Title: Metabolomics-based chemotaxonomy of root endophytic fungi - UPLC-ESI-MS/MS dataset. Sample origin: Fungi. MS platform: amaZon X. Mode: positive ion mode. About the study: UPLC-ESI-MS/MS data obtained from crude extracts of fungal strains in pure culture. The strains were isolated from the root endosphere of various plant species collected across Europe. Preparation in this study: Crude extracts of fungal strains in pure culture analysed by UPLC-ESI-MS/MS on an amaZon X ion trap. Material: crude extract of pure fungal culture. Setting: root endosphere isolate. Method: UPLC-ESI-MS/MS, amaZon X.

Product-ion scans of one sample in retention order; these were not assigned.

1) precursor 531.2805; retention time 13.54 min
177.113: 2
189.129: 2
205.146: 2
233.089: 21
234.090: 2
251.117: 100
252.120: 11
512.516: 2
513.288: 24
514.296: 7

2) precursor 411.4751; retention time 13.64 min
135.082: 6
189.065: 4
191.100: 9
227.100: 9
229.157: 11
241.082: 5
269.154: 26
270.170: 6
271.180: 5
283.086: 6
285.123: 6
309.128: 4
310.119: 5
341.227: 6
353.265: 100
354.289: 25
393.317: 17
394.369: 4

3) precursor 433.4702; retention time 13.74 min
171.103: 16
203.022: 15
207.125: 15
260.014: 16
311.272: 17
373.250: 16
386.215: 34
387.124: 17
390.085: 22
395.120: 23
395.467: 18
396.209: 15
402.359: 74
409.866: 16
413.269: 100
413.387: 29
414.403: 61
415.095: 33

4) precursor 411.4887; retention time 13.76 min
190.061: 14
227.145: 14
229.158: 15
241.220: 10
267.159: 15
269.145: 24
270.164: 7
283.140: 19
284.189: 8
285.119: 15
287.130: 11
341.231: 11
353.259: 100
354.259: 29
374.410: 8
391.276: 7
392.340: 21
393.252: 39

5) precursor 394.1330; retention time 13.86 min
173.059: 10
199.101: 13
211.135: 11
213.132: 9
225.172: 10
241.155: 13
251.154: 25
265.188: 13
267.171: 23
268.120: 100
269.182: 60
283.284: 13
293.178: 41
307.239: 17
311.214: 70
325.252: 13
335.243: 22
377.324: 57

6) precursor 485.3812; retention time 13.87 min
202.977: 24
204.015: 32
205.059: 100
206.113: 60
313.175: 29
361.074: 19
362.388: 19
387.107: 29
414.213: 22
415.154: 18
428.211: 20
440.319: 17
444.031: 17
457.254: 21
466.307: 78
466.450: 23
467.208: 36
468.313: 24

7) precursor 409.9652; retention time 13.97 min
133.115: 9
147.100: 6
189.099: 15
190.071: 5
217.098: 7
229.085: 5
257.116: 6
267.145: 7
269.150: 11
283.151: 28
284.149: 15
285.147: 100
286.127: 17
311.156: 8
325.129: 8
339.205: 34
340.167: 9
391.267: 14

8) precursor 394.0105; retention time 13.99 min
199.082: 13
237.177: 13
241.150: 13
251.140: 21
253.154: 20
267.147: 41
268.155: 100
269.136: 88
271.216: 16
283.276: 16
293.167: 52
307.221: 21
311.218: 37
325.205: 19
335.244: 20
337.318: 13
375.272: 47
377.260: 93

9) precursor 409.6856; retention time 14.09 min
162.092: 21
189.087: 29
190.054: 33
217.133: 14
227.109: 15
229.173: 20
243.123: 14
267.174: 18
269.157: 37
283.162: 81
284.124: 27
285.171: 100
286.173: 19
287.164: 13
339.186: 47
353.205: 14
391.280: 24
393.296: 22

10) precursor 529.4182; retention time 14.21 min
191.053: 3
270.315: 4
271.220: 4
272.749: 4
273.058: 100
274.058: 18
290.085: 4
323.147: 3
350.106: 4
377.180: 3
404.116: 3
429.272: 3
471.431: 3
510.240: 12
510.399: 3
511.263: 5
513.272: 11
520.243: 5

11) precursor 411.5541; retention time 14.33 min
173.117: 6
190.039: 5
211.131: 2
231.137: 3
251.124: 4
259.167: 5
267.135: 8
268.153: 5
269.197: 11
283.196: 10
287.151: 4
309.238: 8
323.250: 4
335.231: 7
375.297: 4
383.285: 4
393.272: 100
394.280: 21

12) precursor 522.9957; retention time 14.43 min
221.076: 12
241.031: 17
251.051: 10
255.111: 8
268.245: 6
270.327: 100
296.311: 12
299.331: 29
360.187: 19
361.214: 5
419.262: 8
421.329: 7
465.348: 13
476.304: 8
480.088: 6
491.360: 7
503.343: 23
504.343: 11

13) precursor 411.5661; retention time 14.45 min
134.165: 7
162.100: 24
190.076: 68
191.058: 12
267.075: 8
268.130: 11
269.128: 17
283.147: 100
284.224: 19
285.175: 15
287.105: 7
289.099: 23
335.202: 7
375.273: 7
383.226: 9
392.271: 8
393.258: 93
394.278: 25

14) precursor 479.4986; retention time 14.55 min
194.994: 9
197.062: 100
239.087: 7
351.330: 8
366.266: 9
374.121: 7
394.210: 7
406.228: 6
407.271: 10
437.287: 6
443.332: 6
449.459: 8
457.243: 9
457.835: 6
459.674: 11
460.393: 15
461.228: 10
467.678: 6

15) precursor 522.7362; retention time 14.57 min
195.040: 10
219.049: 18
233.122: 30
237.045: 25
241.093: 13
251.091: 100
252.108: 25
270.328: 62
271.272: 10
299.368: 17
360.313: 19
465.240: 9
465.505: 16
477.353: 11
503.187: 21
504.392: 17
505.323: 21
506.297: 12

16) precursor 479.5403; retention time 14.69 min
197.091: 100
198.100: 14
223.118: 15
239.168: 17
265.152: 12
300.203: 24
339.089: 12
351.741: 12
421.421: 18
457.722: 12
458.205: 11
460.243: 15
460.491: 18
460.848: 12
461.328: 12
462.292: 22
463.164: 14
470.742: 37

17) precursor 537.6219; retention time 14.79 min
197.077: 13
213.100: 6
255.106: 100
256.119: 11
491.331: 22
492.370: 6
493.360: 2

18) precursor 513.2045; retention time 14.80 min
170.097: 7
191.081: 9
197.088: 9
213.000: 8
255.083: 100
313.961: 13
319.272: 8
326.209: 7
334.303: 9
385.422: 12
451.210: 9
471.178: 7
476.233: 9
477.054: 7
493.258: 11
496.293: 46
497.495: 17
511.276: 21

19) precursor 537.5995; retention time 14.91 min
197.096: 15
198.091: 3
213.099: 10
233.081: 3
251.078: 10
252.093: 3
255.114: 100
256.099: 15
491.342: 4
492.318: 2
493.421: 2
497.239: 8
517.152: 4
517.386: 3
518.385: 6

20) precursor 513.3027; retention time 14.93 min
201.130: 22
233.096: 97
255.108: 100
256.170: 27
283.261: 40
327.170: 45
454.312: 23
469.289: 24
470.260: 20
477.363: 56
478.307: 19
479.260: 21
482.284: 21
494.341: 44
495.315: 77
496.352: 30
497.356: 28
511.355: 35

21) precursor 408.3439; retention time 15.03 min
226.188: 31
240.167: 19
268.168: 35
269.161: 7
294.155: 8
308.249: 8
322.217: 10
336.265: 9
350.270: 100
351.266: 26
364.326: 36
365.332: 10
366.308: 96
367.331: 22
380.266: 38
381.254: 12
390.293: 30
391.292: 10

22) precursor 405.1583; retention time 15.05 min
196.099: 2
276.251: 5
294.259: 4
374.338: 100
375.331: 27
376.374: 4
386.330: 7
387.318: 3

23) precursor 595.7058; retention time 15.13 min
255.093: 19
256.067: 2
271.129: 17
272.135: 3
313.171: 100
314.120: 9

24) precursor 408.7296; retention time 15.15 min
162.066: 21
190.041: 41
226.183: 22
240.154: 21
265.176: 10
268.133: 24
283.149: 61
287.082: 11
322.194: 15
350.284: 100
351.265: 27
364.263: 34
365.300: 14
366.272: 84
367.317: 28
380.272: 39
390.278: 36
391.316: 21

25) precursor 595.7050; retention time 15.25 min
213.113: 2
255.141: 28
256.088: 4
271.119: 22
313.163: 100
314.175: 17
315.159: 3
537.343: 3
551.262: 3
577.290: 2

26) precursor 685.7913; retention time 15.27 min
321.210: 61
339.334: 32
349.054: 41
371.084: 35
410.209: 33
428.402: 87
429.420: 45
465.399: 35
489.340: 46
531.240: 44
603.805: 89
640.187: 61
640.710: 70
652.678: 100
660.242: 50
666.585: 40
681.420: 29
681.960: 59

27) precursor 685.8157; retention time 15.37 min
195.053: 72
196.116: 42
291.084: 66
331.115: 33
375.209: 32
384.115: 84
425.054: 47
573.366: 31
575.491: 63
615.246: 37
615.547: 33
632.366: 72
640.314: 53
642.209: 66
648.085: 30
655.393: 61
657.335: 100
668.420: 71

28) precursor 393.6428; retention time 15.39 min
199.117: 8
211.157: 7
225.164: 6
227.125: 4
251.176: 8
253.175: 5
265.254: 3
267.177: 24
268.152: 100
269.186: 34
270.175: 5
283.232: 4
291.186: 3
309.193: 6
323.231: 4
335.252: 15
336.225: 3
375.324: 6

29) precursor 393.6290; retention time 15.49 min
173.142: 3
199.109: 6
211.098: 8
223.157: 4
227.154: 3
249.152: 3
251.194: 6
253.118: 4
265.232: 3
267.171: 22
268.157: 100
269.163: 36
270.182: 6
283.229: 3
291.182: 4
309.216: 5
335.245: 12
375.269: 3

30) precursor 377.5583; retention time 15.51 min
157.126: 14
183.074: 9
195.076: 9
227.150: 10
251.183: 39
252.109: 11
253.149: 21
265.134: 8
269.230: 12
279.130: 9
283.222: 20
293.194: 100
294.207: 20
297.195: 10
307.198: 29
308.244: 8
311.252: 8
335.250: 11

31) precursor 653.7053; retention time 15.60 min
271.147: 13
313.154: 39
314.221: 6
317.204: 15
318.142: 2
329.175: 25
330.184: 4
371.197: 100
372.205: 19
373.200: 7

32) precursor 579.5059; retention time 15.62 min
237.167: 9
239.121: 9
297.150: 55
298.142: 9
365.261: 5
407.251: 5
461.378: 14
462.325: 7
463.283: 3
477.320: 4
519.377: 100
520.369: 31
521.355: 8
535.360: 3
548.406: 2
559.464: 3
560.263: 4
577.328: 4

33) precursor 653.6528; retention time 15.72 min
255.127: 3
271.121: 7
313.139: 32
314.205: 6
317.190: 53
318.186: 21
329.161: 25
341.093: 3
371.213: 100
372.235: 14
373.222: 27
374.143: 5
613.506: 3
634.488: 5
635.365: 4
636.424: 3
651.302: 4
651.596: 4

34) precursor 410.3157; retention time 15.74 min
134.131: 10
162.090: 30
163.079: 4
190.062: 59
191.077: 5
195.054: 3
267.137: 3
283.152: 100
284.150: 21
285.108: 2
288.099: 4
289.091: 20
353.159: 2
363.309: 5
366.329: 3
380.140: 3
391.246: 9
393.267: 7

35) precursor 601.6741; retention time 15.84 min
185.147: 3
237.022: 3
245.155: 4
247.134: 7
319.265: 28
321.238: 4
348.233: 8
349.136: 100
350.238: 19
354.365: 4
375.246: 3
459.287: 16
471.351: 6
527.466: 3
545.505: 4
546.493: 5
557.303: 7
573.625: 4

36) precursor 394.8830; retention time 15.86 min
173.092: 22
199.135: 21
211.163: 21
241.139: 16
251.173: 45
253.178: 16
267.170: 15
268.154: 35
269.168: 100
270.183: 20
271.193: 16
293.200: 33
307.219: 19
311.191: 94
325.197: 15
337.279: 26
377.303: 90
378.293: 18

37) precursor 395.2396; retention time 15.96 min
215.139: 10
229.140: 8
241.159: 9
251.106: 13
253.191: 11
268.186: 22
269.166: 100
270.168: 16
271.171: 17
283.157: 10
293.207: 15
307.225: 12
311.222: 43
325.257: 13
337.183: 8
375.373: 9
377.260: 48
378.211: 9

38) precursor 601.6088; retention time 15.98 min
177.144: 16
250.217: 12
252.214: 13
265.114: 13
319.194: 80
348.379: 15
349.174: 100
350.213: 83
351.362: 16
361.241: 15
381.334: 14
415.213: 35
486.345: 12
536.488: 13
545.263: 15
572.197: 13
582.441: 24
584.402: 21

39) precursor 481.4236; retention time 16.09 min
239.098: 32
265.173: 7
283.137: 61
325.133: 21
326.153: 7
351.240: 7
355.209: 100
356.195: 18
395.205: 6
435.322: 13
448.454: 11
449.448: 7
453.271: 15
458.792: 16
459.254: 7
462.356: 8
464.425: 7
465.138: 15

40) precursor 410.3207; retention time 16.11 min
134.112: 17
148.176: 3
162.099: 26
190.055: 55
191.077: 7
283.163: 100
284.160: 15
287.168: 3
289.011: 18
290.038: 4
322.268: 11
336.235: 10
337.260: 7
350.278: 2
363.185: 4
391.282: 4
393.280: 2
408.383: 3

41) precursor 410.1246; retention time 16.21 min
134.171: 14
162.095: 34
163.128: 4
190.083: 54
191.069: 11
283.152: 100
284.127: 16
289.124: 19
322.279: 15
323.281: 7
336.294: 15
337.255: 8
350.329: 4
351.251: 4
363.283: 4
391.324: 4
392.293: 4
393.171: 4

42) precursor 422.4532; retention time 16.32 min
134.123: 37
148.129: 15
170.133: 5
194.049: 6
195.097: 17
252.096: 6
260.185: 28
274.227: 13
296.279: 14
321.090: 7
322.319: 7
336.231: 100
337.227: 52
338.185: 6
350.258: 10
375.149: 8
377.259: 13
420.344: 7

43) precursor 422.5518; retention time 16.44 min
134.110: 63
135.050: 6
148.156: 13
162.160: 5
195.124: 6
239.136: 5
274.238: 13
288.336: 6
294.239: 5
296.211: 14
322.197: 7
323.289: 5
336.263: 100
337.253: 55
338.295: 13
350.300: 10
351.235: 7
377.145: 5

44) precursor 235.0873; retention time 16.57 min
105.111: 13
119.108: 15
131.106: 16
133.093: 13
139.051: 12
147.110: 34
157.040: 31
159.107: 100
175.109: 50
176.133: 33
179.110: 17
185.059: 41
189.085: 83
191.134: 52
193.085: 15
203.048: 49
207.063: 23
217.107: 23

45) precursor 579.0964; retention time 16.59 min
177.196: 12
233.204: 13
234.167: 13
237.171: 15
251.215: 18
265.263: 17
295.096: 17
297.097: 26
357.301: 24
437.265: 14
463.312: 16
521.391: 100
533.236: 13
535.336: 52
559.245: 11
562.636: 22
575.219: 12
577.249: 37

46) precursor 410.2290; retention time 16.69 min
134.116: 9
162.071: 28
163.081: 3
190.055: 65
191.094: 8
195.057: 3
283.170: 100
284.158: 21
287.097: 3
289.050: 21
363.291: 3
364.321: 3
391.243: 6

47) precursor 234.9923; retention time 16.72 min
131.093: 12
139.020: 17
144.052: 13
147.021: 30
151.062: 14
157.075: 22
159.102: 73
163.107: 11
165.127: 17
175.093: 44
176.085: 23
179.105: 19
185.064: 35
189.072: 100
191.139: 59
193.092: 14
203.068: 42
207.088: 14

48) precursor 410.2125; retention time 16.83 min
134.117: 7
162.095: 29
163.111: 3
190.064: 60
191.050: 6
195.084: 3
283.167: 100
284.163: 20
287.145: 6
289.109: 19
290.018: 2
363.246: 5
379.233: 3
391.195: 5
392.255: 2
393.297: 2

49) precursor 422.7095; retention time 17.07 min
134.080: 5
148.120: 6
162.097: 5
195.075: 9
239.168: 3
296.180: 4
322.201: 11
323.213: 5
336.262: 100
337.240: 31
338.294: 4
350.267: 12
351.186: 4
364.310: 3
375.226: 3
377.253: 4

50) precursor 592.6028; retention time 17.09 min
294.181: 2
312.238: 3
336.266: 100
337.259: 21
366.297: 4
574.461: 24
575.494: 10
576.470: 4

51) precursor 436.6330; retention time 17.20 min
134.149: 52
148.081: 16
195.078: 15
266.178: 6
296.241: 4
310.249: 12
322.244: 8
336.242: 53
337.215: 28
338.266: 13
350.279: 100
351.281: 27
352.205: 3
364.336: 12
365.307: 10
378.155: 3
391.132: 17
418.433: 7

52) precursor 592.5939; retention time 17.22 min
269.049: 6
312.209: 5
336.299: 100
337.255: 21
339.199: 5
354.242: 5
385.214: 5
394.448: 5
405.259: 5
413.355: 6
531.349: 6
545.296: 13
573.243: 7
573.585: 6
574.465: 28
575.479: 12
576.501: 5
578.867: 5

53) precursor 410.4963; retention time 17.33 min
134.156: 8
156.077: 3
162.107: 39
163.101: 5
190.071: 75
191.053: 9
195.136: 2
283.124: 100
284.138: 26
287.927: 3
288.187: 3
289.048: 25
290.127: 2
363.257: 2
364.274: 2
379.200: 3
392.267: 2
393.253: 3

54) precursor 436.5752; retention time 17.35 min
134.098: 25
148.139: 16
195.157: 13
296.167: 5
310.264: 8
322.216: 7
336.223: 85
337.223: 29
338.202: 6
350.281: 100
351.254: 26
352.196: 7
364.286: 15
365.202: 5
378.356: 5
390.963: 5
391.208: 10
392.298: 5

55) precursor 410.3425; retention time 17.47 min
134.110: 10
162.078: 37
162.997: 4
190.067: 73
191.067: 7
195.077: 3
267.100: 2
283.178: 100
284.124: 21
285.171: 4
287.142: 8
288.198: 4
289.073: 22
289.971: 2
363.283: 3
391.254: 4

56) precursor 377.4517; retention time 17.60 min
142.088: 14
157.097: 32
159.096: 15
171.095: 32
209.148: 15
227.147: 12
237.193: 16
250.152: 15
251.148: 57
252.219: 14
253.199: 26
262.209: 15
279.196: 12
283.187: 15
287.073: 16
291.105: 16
293.180: 100
307.217: 28

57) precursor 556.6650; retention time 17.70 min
295.188: 13
371.210: 7
490.178: 7
494.699: 9
502.160: 7
510.254: 8
526.227: 9
527.269: 12
528.263: 40
529.246: 14
533.683: 7
538.294: 9
539.168: 10
542.146: 7
547.212: 100
547.685: 80
548.164: 67
548.631: 24

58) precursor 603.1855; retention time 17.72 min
247.181: 34
263.253: 53
265.279: 100
319.133: 42
320.240: 41
545.463: 33
547.213: 34
557.264: 52
561.239: 75
562.046: 40
578.616: 56
579.299: 40
581.094: 61
585.419: 77
585.869: 43
586.568: 65
592.872: 59
595.498: 46

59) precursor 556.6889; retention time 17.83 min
295.241: 16
323.232: 9
494.217: 18
502.174: 8
502.705: 7
504.181: 9
510.210: 13
512.106: 7
516.078: 8
522.097: 8
528.201: 43
529.275: 28
533.179: 8
547.163: 85
547.668: 100
548.164: 80
548.665: 30
549.170: 9

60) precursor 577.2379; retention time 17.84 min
251.122: 8
295.194: 6
326.235: 14
461.206: 15
502.211: 7
503.191: 10
528.299: 12
547.155: 31
547.697: 21
548.140: 19
548.663: 9
555.176: 6
556.165: 100
556.669: 43
557.169: 44
557.660: 16
561.255: 5
575.375: 16

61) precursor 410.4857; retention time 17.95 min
134.131: 8
145.130: 3
162.116: 35
163.103: 2
190.077: 59
191.064: 8
283.150: 100
284.157: 20
288.207: 4
289.077: 23
367.695: 2
377.307: 5
379.273: 3
391.047: 4
391.320: 2
393.288: 6
404.683: 2

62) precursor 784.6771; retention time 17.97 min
445.222: 52
599.433: 58
603.511: 52
723.418: 65
725.561: 45
731.460: 41
742.329: 93
748.612: 44
763.326: 42
764.404: 65
765.275: 100
765.724: 58
766.236: 54
766.587: 92
773.768: 65
774.322: 66
782.642: 56
783.010: 50

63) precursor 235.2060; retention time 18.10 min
119.097: 14
131.123: 19
139.041: 7
147.108: 28
157.071: 30
159.107: 100
161.081: 16
175.089: 55
176.139: 26
179.117: 7
185.057: 28
189.134: 70
191.119: 70
193.056: 16
201.997: 7
203.079: 56
207.129: 28
217.054: 11

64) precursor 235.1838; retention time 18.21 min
131.108: 19
133.119: 13
139.006: 13
147.166: 27
151.076: 14
157.051: 53
159.111: 89
161.191: 15
175.094: 44
176.107: 39
179.138: 17
185.094: 47
189.100: 100
191.132: 98
193.105: 21
203.078: 53
207.121: 25
217.036: 31

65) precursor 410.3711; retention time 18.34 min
134.157: 11
162.092: 30
163.128: 4
190.055: 61
191.063: 7
244.943: 4
283.166: 100
284.187: 16
287.235: 3
288.175: 4
289.012: 21
318.695: 3
334.070: 3
386.681: 3
388.692: 3
391.144: 2
391.397: 2
393.186: 3

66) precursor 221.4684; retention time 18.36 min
111.065: 56
122.069: 64
141.978: 29
165.074: 24
176.999: 38
178.834: 35
193.036: 49
196.905: 100
199.022: 24
200.998: 51
201.168: 25
204.951: 26
218.923: 25

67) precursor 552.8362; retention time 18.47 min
359.850: 14
361.913: 100
362.860: 14
453.238: 9
489.575: 13
490.299: 9
490.695: 8
491.067: 12
491.451: 13
492.402: 12
492.866: 11
493.202: 10
493.559: 9
494.165: 11
522.803: 10
523.115: 9
523.347: 12
523.699: 21

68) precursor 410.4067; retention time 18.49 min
134.111: 10
162.041: 34
190.058: 60
191.059: 8
244.868: 2
283.166: 100
284.193: 14
289.139: 20
318.750: 3
334.095: 2
336.030: 3
364.990: 3
387.252: 2
387.759: 3
389.761: 2
391.167: 2
392.049: 3
392.283: 2

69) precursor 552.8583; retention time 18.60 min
359.934: 10
361.887: 100
362.912: 13
455.234: 15
471.664: 10
490.205: 11
490.573: 11
491.171: 18
491.534: 13
491.933: 16
492.269: 12
492.755: 9
493.198: 11
493.504: 11
494.230: 13
523.154: 9
523.411: 9
523.745: 16

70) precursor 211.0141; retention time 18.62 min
123.027: 33
140.992: 64
154.991: 29
166.892: 29
167.141: 39
175.065: 75
176.930: 32
181.037: 26
191.133: 100
192.989: 63
193.954: 26
201.117: 27

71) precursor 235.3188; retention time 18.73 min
131.110: 28
139.127: 12
144.097: 12
147.139: 36
157.097: 55
159.126: 100
161.088: 12
165.091: 12
175.104: 52
176.120: 33
179.113: 15
185.028: 29
189.117: 91
191.120: 74
193.051: 15
203.064: 71
207.064: 20
217.099: 25

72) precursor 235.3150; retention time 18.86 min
131.098: 19
133.150: 15
139.083: 14
144.092: 10
147.106: 35
157.108: 76
159.120: 98
161.102: 14
175.104: 84
176.094: 32
185.083: 50
189.089: 85
191.110: 100
193.068: 26
202.056: 12
203.049: 80
207.087: 31
217.062: 35

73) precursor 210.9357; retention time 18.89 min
105.112: 18
168.928: 12
177.147: 17
183.990: 17
191.008: 100
193.014: 14
194.203: 34
194.897: 20
201.959: 13

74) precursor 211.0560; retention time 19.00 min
123.048: 74
125.116: 27
141.111: 65
167.048: 62
175.210: 34
181.003: 61
190.928: 81
192.045: 25
193.037: 100
193.802: 37
